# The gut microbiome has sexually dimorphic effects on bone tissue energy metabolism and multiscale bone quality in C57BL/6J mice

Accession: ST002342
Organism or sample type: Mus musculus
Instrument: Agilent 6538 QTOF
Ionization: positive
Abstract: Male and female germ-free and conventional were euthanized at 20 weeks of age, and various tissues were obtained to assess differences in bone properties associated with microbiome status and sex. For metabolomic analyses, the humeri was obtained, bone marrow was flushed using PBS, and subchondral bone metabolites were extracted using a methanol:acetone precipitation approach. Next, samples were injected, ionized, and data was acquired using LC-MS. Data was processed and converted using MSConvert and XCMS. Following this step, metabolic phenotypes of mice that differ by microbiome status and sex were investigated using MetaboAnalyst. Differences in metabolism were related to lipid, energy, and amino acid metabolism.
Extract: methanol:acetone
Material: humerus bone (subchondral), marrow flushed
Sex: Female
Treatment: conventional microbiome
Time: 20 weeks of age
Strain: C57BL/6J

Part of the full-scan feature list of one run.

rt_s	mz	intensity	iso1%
206	176.141	7.6e3	-
206	588.841	7.4e3	-
206	620.402	5.5e3	-
207	218.915	9.5e3	-
207	135.102	5.6e3	-
209	453.157	7.9e3	-
209	264.850	7.6e3	-
209	266.846	7.2e3	-
209	196.860	6.9e3	-
210	258.812	7.1e3	-
210	180.133	4.2e3	-
210	103.127	3.9e3	-
211	116.102	8.3e3	-
211	222.864	5.5e3	-
211	175.150	5.2e3	-
211	456.695	3.3e3	-
211	398.735	3.3e3	-
213	107.070	7.8e3	-
213	270.792	5.0e3	-
213	106.062	5.0e3	-
213	448.660	3.2e3	-
214	101.058	6.2e3	-
215	420.654	4.0e3	-
215	404.681	3.2e3	-
215	430.685	3.2e3	-
217	288.765	6.6e3	-
217	627.265	5.8e3	-
217	286.765	5.3e3	-
217	302.741	4.7e3	-
217	830.355	4.0e3	-
217	846.329	2.8e3	-
218	306.736	5.9e3	-
220	304.735	6.8e3	-
220	446.658	3.4e3	-
221	650.426	5.9e3	-
221	161.132	5.4e3	-
221	320.712	3.7e3	-
221	244.785	3.6e3	-
221	422.653	2.9e3	-
222	246.780	3.8e3	-
224	146.115	4.8e3	-
225	104.790	8.1e3	-
225	254.810	6.6e3	-
225	104.883	6.2e3	-
226	104.712	1.0e4	-
226	105.193	8.0e3	-
226	188.031	5.2e3	-
226	105.068	4.1e3	-
228	104.765	8.9e3	-
228	104.798	7.3e3	-
228	105.008	4.3e3	-
228	104.940	4.2e3	-
228	105.018	4.0e3	-
230	604.318	6.4e3	-
230	103.036	6.2e3	-
230	588.343	6.1e3	-
230	152.055	4.8e3	-
230	256.807	4.8e3	-
230	594.340	3.9e3	-
230	1170.665	3.5e3	-
230	340.002	3.4e3	-
232	671.292	4.1e3	-
233	184.089	9.5e3	-
233	134.028	8.4e3	-
233	318.157	6.2e3	-
235	229.149	9.7e3	-
235	248.866	7.3e3	-
235	122.923	7.2e3	-
235	232.891	6.8e3	-
235	687.263	4.5e3	-
235	697.292	4.5e3	-
235	238.836	3.4e3	-
236	264.839	6.9e3	-
237	193.120	5.2e3	-
240	626.324	6.6e3	62
241	610.352	6.8e3	-
244	426.064	1.0e4	-
245	464.015	9.4e3	-
245	839.016	8.0e3	-
245	644.912	7.9e3	-
245	473.934	7.8e3	-
245	892.942	6.7e3	-
245	952.881	6.6e3	-
245	628.938	6.6e3	-
245	108.008	6.6e3	-
247	511.893	1.0e4	-
247	817.030	9.6e3	-
247	707.995	8.6e3	-
247	149.995	8.5e3	-
247	876.970	8.4e3	-
247	898.950	8.3e3	-
247	729.974	7.7e3	-
247	751.955	7.1e3	-
247	791.907	6.8e3	-
247	914.922	6.6e3	-
247	767.927	6.6e3	-
247	588.985	6.5e3	-
248	805.885	8.5e3	-
249	171.979	8.4e3	-
249	553.881	7.2e3	-
251	406.881	8.6e3	-
251	374.934	5.7e3	-
252	390.912	9.9e3	-
254	648.343	9.1e3	-
254	413.063	6.2e3	-
254	392.909	5.2e3	-
254	638.367	4.8e3	-
254	123.135	4.8e3	-
255	283.049	5.4e3	-
255	192.034	5.4e3	-
255	134.028	5.0e3	-
255	408.882	4.4e3	-
258	537.906	8.0e3	-
258	113.050	6.1e3	-
258	212.140	4.6e3	-
259	497.921	9.5e3	-
259	920.932	6.2e3	-
259	805.885	5.7e3	-
259	186.960	4.9e3	-
259	952.879	4.9e3	-
259	854.985	4.6e3	-
259	847.870	4.4e3	-
260	350.920	1.0e4	-
260	700.878	6.0e3	-
260	791.907	5.9e3	-
260	751.955	5.5e3	-
260	267.073	5.4e3	-
260	429.041	5.3e3	-
260	555.871	4.4e3	-
264	662.366	9.5e3	60
264	670.356	9.2e3	-
266	400.939	7.8e3	-
266	416.910	5.9e3	-
269	668.367	4.8e3	-
269	269.917	4.4e3	-
270	104.438	8.2e3	-
270	321.928	7.9e3	-
270	337.902	7.7e3	-
270	305.957	4.6e3	-
273	242.922	5.0e3	-
273	104.958	3.3e3	-
274	122.141	8.4e3	-
274	684.886	5.3e3	-
274	264.839	5.1e3	-
274	831.508	4.6e3	-
275	692.369	1.0e4	90
275	258.896	5.6e3	-
275	788.505	4.9e3	-
277	104.548	5.3e3	-
277	274.870	4.8e3	-
277	339.009	4.2e3	-
278	343.983	6.1e3	-
278	328.009	5.3e3	-
281	146.056	6.3e3	-
282	105.043	9.3e3	-
282	137.073	8.2e3	-
282	133.100	6.1e3	-
284	147.041	1.0e4	-
285	772.512	8.1e3	-
285	778.565	6.3e3	-
286	178.020	6.8e3	-
286	812.503	6.6e3	-
288	714.376	8.4e3	-
290	139.121	9.5e3	-
292	728.547	9.6e3	-
292	754.561	7.1e3	-
293	414.698	9.5e3	-
293	406.214	8.9e3	-
293	807.416	7.2e3	-
293	194.010	6.8e3	-
294	184.089	1.0e4	-
294	144.079	9.3e3	-
294	189.072	9.3e3	-
294	103.036	9.2e3	-
294	438.173	9.1e3	-
294	159.086	6.8e3	-
294	454.150	5.5e3	-
296	716.515	8.7e3	-
296	793.552	8.3e3	-
296	704.547	8.0e3	-
296	210.048	7.1e3	-
296	134.016	6.7e3	-
296	730.566	6.6e3	-
300	152.021	9.8e3	-
301	149.055	8.9e3	-
301	387.277	8.8e3	-
303	226.043	9.6e3	-
303	310.218	8.7e3	-
304	144.099	1.0e4	-
304	143.078	6.9e3	-
304	291.151	6.7e3	-
304	383.031	5.9e3	-
305	267.141	6.8e3	-
305	112.109	6.0e3	-
305	585.369	5.7e3	-
305	130.155	4.8e3	-
307	245.950	8.4e3	-
307	142.082	7.7e3	-
307	192.155	6.7e3	-
307	207.992	6.6e3	-
308	126.019	8.4e3	-
308	174.143	8.1e3	-
308	444.199	6.8e3	-
308	376.970	6.3e3	-
308	420.989	5.0e3	-
309	157.166	1.0e4	-
309	201.928	7.3e3	-
309	288.068	6.7e3	-
311	834.509	7.1e3	-
311	458.302	5.6e3	-
311	858.516	5.2e3	-
311	840.560	3.9e3	-
312	185.958	8.4e3	-
312	222.143	7.3e3	-
312	195.972	5.3e3	-
314	282.043	9.1e3	-
314	120.010	7.7e3	-
314	148.110	7.4e3	-
314	814.546	6.4e3	-
314	488.229	5.8e3	-
314	147.087	5.6e3	-
314	123.135	5.5e3	-
314	316.231	5.4e3	-
314	808.503	4.7e3	-
314	406.123	3.8e3	-
315	124.175	1.0e4	-
315	166.133	8.1e3	-
315	185.996	7.4e3	-
315	322.184	6.0e3	-
315	348.007	5.7e3	-
315	810.512	4.5e3	-
316	310.052	4.4e3	-
318	114.891	8.1e3	-
318	365.273	7.5e3	-
318	409.276	7.2e3	-
318	165.985	6.5e3	-
318	261.128	5.8e3	-
318	139.117	5.2e3	-
318	240.230	4.5e3	-
319	788.534	8.9e3	53
319	791.554	4.9e3	-
319	588.301	4.7e3	-
319	338.177	3.5e3	-
320	266.068	7.1e3	-
320	335.993	6.5e3	-
320	604.292	6.5e3	-
320	506.275	3.8e3	-
320	142.082	3.4e3	-
322	162.123	9.2e3	-
322	298.040	7.2e3	-
322	568.305	4.7e3	-
322	180.899	4.3e3	-
322	401.197	4.3e3	-
323	790.547	8.8e3	-
323	893.463	7.8e3	-
323	630.317	6.8e3	-
323	185.029	6.6e3	-
323	196.128	5.8e3	-
323	195.117	5.7e3	-
323	608.334	5.7e3	-
326	169.055	9.8e3	-
326	182.052	7.4e3	-
326	192.995	7.2e3	-
326	196.070	4.3e3	-
328	273.115	1.0e4	-
328	177.019	9.2e3	-
328	180.095	6.5e3	-
330	359.084	7.2e3	-
330	520.371	5.9e3	-
331	500.283	9.1e3	-
331	492.341	8.2e3	-
331	494.357	7.7e3	-
331	527.136	3.7e3	-
334	903.607	9.8e3	52
334	510.289	9.0e3	-
334	650.302	4.6e3	-
335	901.590	8.3e3	-
335	159.117	7.9e3	-
335	508.272	7.8e3	-
335	126.089	5.4e3	-
337	498.231	9.9e3	-
337	963.572	8.6e3	-
337	484.272	7.0e3	-
337	937.487	5.4e3	-
337	124.264	3.7e3	-
338	530.319	8.7e3	-
338	564.242	7.7e3	-
338	919.599	7.0e3	-
339	341.299	9.4e3	-
339	436.275	3.7e3	-
342	121.086	3.9e3	-
343	500.267	6.8e3	-
343	520.275	6.7e3	-
343	240.095	5.6e3	-
343	124.249	3.9e3	-
345	313.269	9.1e3	-
345	468.303	5.0e3	-
345	542.254	4.4e3	-
345	124.299	3.4e3	-
346	498.247	6.7e3	-
346	135.923	5.5e3	-
346	452.269	4.5e3	-
348	216.059	5.5e3	-
348	887.553	4.2e3	-
348	122.141	2.7e3	-
348	931.519	2.6e3	-
350	965.538	5.4e3	-
350	489.305	4.3e3	-
350	491.786	3.8e3	-
350	981.514	3.5e3	-
353	164.925	8.5e3	-
353	473.140	6.7e3	-
353	900.540	6.1e3	-
353	180.899	5.8e3	-
353	484.272	4.6e3	-
353	137.962	3.6e3	-
354	876.540	4.7e3	-
354	125.134	2.8e3	-
356	212.140	5.5e3	-
357	451.160	7.9e3	-
357	812.543	6.1e3	-
358	506.353	7.4e3	-
360	848.542	9.4e3	-
361	822.626	8.4e3	-
361	888.501	6.6e3	-
363	166.128	6.9e3	-
363	124.191	5.8e3	-
371	816.503	7.1e3	-
371	395.215	6.2e3	-
372	570.272	9.7e3	-
375	126.089	4.2e3	-
376	120.078	6.9e3	-
376	191.038	6.6e3	-
376	198.081	3.8e3	-
376	124.307	3.7e3	-
378	139.104	9.0e3	-
378	548.288	7.3e3	-
378	118.120	5.9e3	-
378	535.811	4.8e3	-
378	180.899	4.7e3	-
378	592.256	3.3e3	-
379	122.068	4.7e3	-
380	124.241	4.7e3	-
380	142.945	4.0e3	-
380	192.155	3.7e3	-
380	107.965	3.1e3	-
382	169.983	3.2e3	-
382	125.134	3.1e3	-
383	111.940	6.7e3	-
383	122.903	3.2e3	-
383	498.278	3.1e3	-
383	123.154	2.5e3	-
384	135.923	7.9e3	-
384	123.135	5.0e3	-
386	212.140	4.6e3	-
387	132.075	5.9e3	-
387	623.308	5.6e3	-
387	115.960	3.5e3	-
388	332.015	5.4e3	-
388	178.038	5.0e3	-
388	165.005	5.0e3	-
388	290.031	4.6e3	-
388	120.907	4.6e3	-
388	208.082	4.6e3	-
388	195.924	4.2e3	-
390	126.023	6.2e3	-
390	284.009	5.4e3	-
390	143.024	3.2e3	-
390	192.121	2.9e3	-
391	568.289	8.3e3	-
393	111.940	7.5e3	-
393	147.087	6.2e3	-
394	851.629	7.3e3	-
394	399.847	7.0e3	-
394	893.610	4.3e3	-
395	433.294	7.4e3	-
395	102.053	5.8e3	-
395	849.616	5.6e3	-
397	149.021	4.7e3	-
397	162.123	4.3e3	-
398	210.013	5.8e3	-
398	217.097	4.7e3	-
399	729.579	9.8e3	-
401	717.577	6.8e3	-
402	783.503	9.1e3	-
402	845.506	6.8e3	-
402	810.522	6.8e3	-
402	795.463	6.3e3	-
402	381.746	6.2e3	-
402	372.238	5.5e3	-
402	124.998	5.2e3	-
403	265.269	5.7e3	-
403	286.117	5.1e3	-
406	308.102	7.9e3	-
406	142.945	4.6e3	-
408	278.074	6.2e3	-
408	101.962	5.8e3	-
409	276.094	8.2e3	-
409	118.907	4.9e3	-
409	124.241	2.7e3	-
